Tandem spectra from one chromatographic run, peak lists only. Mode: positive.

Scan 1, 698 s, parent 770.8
	91.0;4.7
	159.0;14.3
	227.0;100.0
	228.0;6.1
	229.0;1.4
	257.0;2.1
	266.0;1.3
	294.9;7.7
	295.9;1.1
	362.9;26.5
	430.9;15.3
	498.9;4.3
	566.9;1.7
	767.8;1.1

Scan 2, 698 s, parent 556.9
	80.9;20.8
	91.0;73.0
	130.0;22.9
	159.0;97.9
	216.9;89.5
	218.9;28.9
	227.0;100.0
	230.9;9.2
	266.0;13.6

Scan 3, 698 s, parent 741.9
	91.0;5.3
	130.0;15.7
	159.0;29.4
	160.0;5.0
	198.0;12.7
	227.0;100.0
	266.0;91.7
	267.0;7.9
	294.9;4.4
	362.9;15.6
	401.9;16.1
	469.9;11.7

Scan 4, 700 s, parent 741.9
	91.0;11.2
	130.0;22.9
	159.0;30.1
	197.0;4.7
	198.0;6.8
	216.9;6.2
	227.0;76.6
	266.0;100.0
	267.0;4.5
	269.0;5.5
	294.9;7.5
	334.0;5.3
	362.9;5.5
	401.9;13.2
	430.9;5.0
	447.9;5.0
	469.9;7.6

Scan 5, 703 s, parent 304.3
	80.1;15.1
	304.3;100.0

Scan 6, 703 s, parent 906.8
	91.0;2.0
	130.0;2.3
	159.0;10.5
	227.0;100.0
	228.0;2.9
	229.0;3.4
	266.0;9.0
	294.9;14.3
	362.9;46.3
	363.9;6.3
	401.9;1.9
	430.9;51.3
	431.9;4.9
	498.9;15.1
	499.9;2.4
	566.9;13.1
	634.9;3.1
	702.9;2.8

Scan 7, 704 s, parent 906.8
	91.0;3.5
	159.0;10.4
	227.0;100.0
	228.0;3.1
	257.0;2.1
	266.0;7.5
	294.9;12.3
	362.9;63.7
	363.9;3.8
	430.9;59.0
	431.9;4.8
	498.9;19.4
	499.9;2.8
	566.9;13.7
	634.9;5.8
	702.9;3.6
	770.8;1.7

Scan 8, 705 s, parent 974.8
	91.0;3.8
	121.0;5.2
	130.0;5.5
	159.0;12.8
	227.0;100.0
	266.0;7.3
	294.9;13.2
	362.9;67.5
	363.9;3.7
	430.9;70.9
	431.9;7.3
	469.9;4.2
	498.9;24.3
	499.9;4.9
	566.9;20.1
	634.9;11.4
	702.9;6.5
	770.9;4.5

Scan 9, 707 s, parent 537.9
	91.0;16.4
	130.0;100.0
	159.0;28.1
	198.0;23.0
	199.0;5.0
	201.0;5.7
	227.0;25.4
	230.9;4.7
	266.0;44.1
	282.3;7.3
	283.3;5.0

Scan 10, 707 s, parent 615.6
	91.0;5.0
	130.0;3.9
	159.0;7.0
	227.0;13.7
	266.0;2.6
	615.6;100.0

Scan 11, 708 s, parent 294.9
	91.0;3.9
	91.0;100.0
	159.0;38.1
	227.0;10.1
	227.0;3.4

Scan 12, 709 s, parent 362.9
	91.0;100.0
	159.0;97.8
	227.0;35.4
	360.2;3.2

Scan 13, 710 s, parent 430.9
	91.0;81.4
	158.9;1.6
	159.0;100.0
	160.0;3.8
	227.0;51.2
	228.0;3.9
	294.9;1.7
	429.3;3.4
	431.3;1.7

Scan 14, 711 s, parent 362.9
	91.0;100.0
	130.0;2.3
	159.0;73.3
	227.0;28.6
	361.3;2.3

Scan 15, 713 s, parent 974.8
	91.0;3.4
	159.0;8.1
	227.0;100.0
	228.0;3.3
	229.0;3.4
	243.9;2.5
	266.0;5.2
	294.9;10.1
	362.9;60.1
	401.9;2.9
	430.9;86.7
	498.9;27.3
	499.9;2.7
	566.9;18.9
	567.9;4.0
	634.9;8.9
	702.9;6.2
	770.9;5.0

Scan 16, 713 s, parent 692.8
	91.0;10.7
	130.0;12.2
	159.0;19.9
	198.0;6.8
	216.9;40.8
	218.9;14.5
	227.0;100.0
	266.0;11.5
	294.9;7.9
	352.9;14.1
	354.9;5.1
	362.9;6.3
	430.9;6.6

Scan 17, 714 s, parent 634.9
	91.0;14.0
	130.0;1.4
	159.0;38.0
	227.0;100.0
	228.0;3.7
	229.0;1.1
	294.9;3.7
	362.9;6.1
	430.9;1.4

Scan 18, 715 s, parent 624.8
	80.9;1.6
	91.0;2.6
	130.0;2.2
	159.0;12.3
	216.9;9.6
	218.9;3.1
	227.0;26.3
	266.0;2.4
	332.0;1.7
	352.9;2.0
	394.0;1.9
	416.0;2.1
	476.0;2.1
	478.0;2.9
	540.0;14.4
	558.0;3.3
	622.0;100.0
	623.0;13.4

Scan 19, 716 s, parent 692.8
	80.9;4.1
	91.0;10.6
	130.0;7.4
	159.0;18.4
	216.9;39.3
	218.9;11.7
	227.0;100.0
	228.0;5.9
	243.9;3.8
	266.0;12.6
	283.0;3.7
	352.9;14.1
	362.9;3.9
	420.9;5.1
	422.9;3.6
	430.9;3.7

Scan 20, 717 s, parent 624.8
	91.0;6.1
	130.0;2.0
	159.0;15.7
	216.9;15.4
	218.9;4.6
	227.0;30.7
	352.9;2.9
	394.0;2.5
	414.0;2.1
	456.0;2.2
	476.0;2.3
	478.0;5.4
	540.0;10.4
	558.0;3.8
	621.4;2.2
	621.9;4.0
	622.0;100.0
	623.0;20.5

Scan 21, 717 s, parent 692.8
	91.0;14.2
	130.0;5.9
	159.0;25.3
	216.9;43.1
	218.9;9.4
	227.0;100.0
	266.0;15.8
	294.9;5.1
	352.9;15.9
	354.9;6.4
	362.9;5.8
	420.9;8.8

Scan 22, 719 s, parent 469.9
	86.0;5.5
	91.0;15.7
	130.0;100.0
	159.0;22.8
	198.0;15.7
	227.0;14.8
	266.0;17.6

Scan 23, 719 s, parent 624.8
	91.0;5.6
	130.0;2.4
	159.0;16.4
	216.9;19.1
	218.9;5.1
	227.0;28.7
	228.0;2.5
	266.0;3.5
	352.9;3.5
	414.0;1.9
	416.0;1.9
	456.0;3.1
	476.0;3.4
	478.0;4.1
	540.0;11.0
	558.0;5.2
	622.0;100.0
	623.0;16.1

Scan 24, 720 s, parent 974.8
	91.0;5.0
	130.0;6.7
	159.0;15.8
	216.9;2.5
	227.0;100.0
	266.0;4.6
	294.9;11.6
	362.9;3.1
	362.9;57.5
	430.9;75.7
	431.9;5.4
	498.9;25.2
	499.9;3.0
	566.9;18.2
	567.9;3.7
	634.9;16.4
	702.9;10.6
	770.8;3.5

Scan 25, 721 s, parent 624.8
	91.0;4.3
	130.0;3.2
	159.0;8.7
	216.9;15.1
	218.9;4.2
	227.0;26.6
	266.0;2.8
	352.9;2.5
	394.0;3.0
	416.0;2.0
	456.0;2.1
	476.0;1.9
	478.0;4.7
	540.0;10.9
	541.0;2.3
	558.0;3.2
	622.0;100.0
	623.0;16.9

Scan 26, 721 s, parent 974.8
	91.0;5.7
	159.0;18.0
	216.9;4.0
	227.0;100.0
	228.0;3.7
	266.0;4.6
	294.9;14.4
	362.9;64.2
	363.9;4.3
	430.8;3.9
	430.9;83.2
	431.9;3.9
	432.9;2.9
	498.9;20.3
	566.9;19.2
	634.9;7.4
	702.9;3.7

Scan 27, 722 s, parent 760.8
	80.9;3.4
	91.0;8.2
	130.0;4.7
	159.0;22.2
	216.9;27.1
	218.9;10.1
	227.0;100.0
	266.0;10.6
	352.9;20.3
	354.9;7.0
	362.9;12.2
	420.9;13.6
	430.9;6.2
	488.9;6.4

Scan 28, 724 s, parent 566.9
	91.0;24.6
	130.0;1.2
	159.0;64.9
	160.0;1.7
	227.0;100.0
	228.0;4.9
	229.0;1.7
	294.9;4.2
	362.9;3.8

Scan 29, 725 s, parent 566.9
	91.0;25.0
	92.0;1.2
	159.0;59.4
	160.0;2.8
	227.0;100.0
	228.0;1.9
	229.0;2.0
	294.9;3.4
	362.9;5.0

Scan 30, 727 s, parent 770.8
	91.0;6.4
	159.0;15.6
	216.9;2.5
	227.0;100.0
	228.0;3.3
	229.0;1.7
	294.9;7.1
	362.9;1.7
	362.9;24.9
	363.9;2.0
	430.9;14.4
	431.9;1.5
	498.9;3.3

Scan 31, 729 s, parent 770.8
	91.0;4.9
	159.0;15.4
	227.0;100.0
	228.0;5.5
	294.9;7.8
	362.9;28.7
	363.9;1.6
	364.9;1.1
	430.9;15.0
	431.9;1.9
	498.9;2.8
	566.9;1.1

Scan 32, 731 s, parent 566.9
	91.0;21.2
	159.0;49.6
	160.0;1.1
	227.0;100.0
	228.0;2.9
	229.0;1.1
	294.9;2.1
	362.9;4.1
	430.9;1.4

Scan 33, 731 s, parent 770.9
	91.0;4.6
	159.0;16.2
	227.0;100.0
	228.0;3.8
	229.0;1.2
	294.9;7.3
	362.9;25.9
	363.9;1.5
	430.9;16.5
	431.9;1.6
	498.9;3.3
	566.9;1.6

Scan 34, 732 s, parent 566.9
	91.0;20.6
	159.0;57.0
	160.0;1.9
	227.0;100.0
	228.0;5.9
	229.0;1.3
	294.9;1.6
	362.9;3.4

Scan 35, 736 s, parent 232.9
	85.0;64.8
	103.0;14.2
	112.9;5.5
	121.0;4.0
	130.9;15.7
	140.9;11.7
	148.9;8.7
	158.9;100.0
	164.9;8.4
	174.9;4.8
	176.9;72.2
	182.9;4.6
	186.9;8.2
	194.9;50.5
	204.9;9.4
	214.9;5.2
	222.9;7.5
	232.9;8.2

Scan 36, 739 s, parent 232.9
	85.0;40.3
	103.0;12.3
	121.0;7.2
	130.9;15.1
	146.9;6.9
	148.9;8.4
	158.9;100.0
	164.9;11.9
	174.9;8.6
	176.9;56.4
	186.9;10.0
	192.9;6.9
	195.0;44.3
	209.0;10.1
	222.9;12.2
	227.0;9.1
	230.9;7.8
	232.9;6.2

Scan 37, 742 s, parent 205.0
	85.0;100.0
	99.0;37.2
	103.0;19.3
	105.0;3.6
	117.0;31.8
	121.0;7.7
	133.0;7.9
	135.0;26.4
	139.0;6.2
	145.0;18.8
	153.0;15.9
	157.0;4.6
	163.0;25.8
	175.0;28.6
	179.0;3.4
	181.0;9.9
	185.0;9.8
	197.0;4.6

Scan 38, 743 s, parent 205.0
	85.0;100.0
	99.0;47.8
	103.0;18.4
	117.0;6.2
	117.0;26.5
	121.0;4.0
	126.0;4.1
	133.0;5.0
	135.0;18.4
	139.0;4.2
	145.0;21.1
	151.0;4.9
	153.0;14.6
	157.0;11.5
	163.0;28.3
	175.0;22.9
	181.0;12.2
	185.0;7.6

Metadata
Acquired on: maXis
Study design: Human fecal metabolomics study related to diabetes, with MZmine processed outputs.
Run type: blank
Method: maXis instrument, LC-MS
Data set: SEED Grants B0016 - - Fecal MZmine Outputs ONLY
Repository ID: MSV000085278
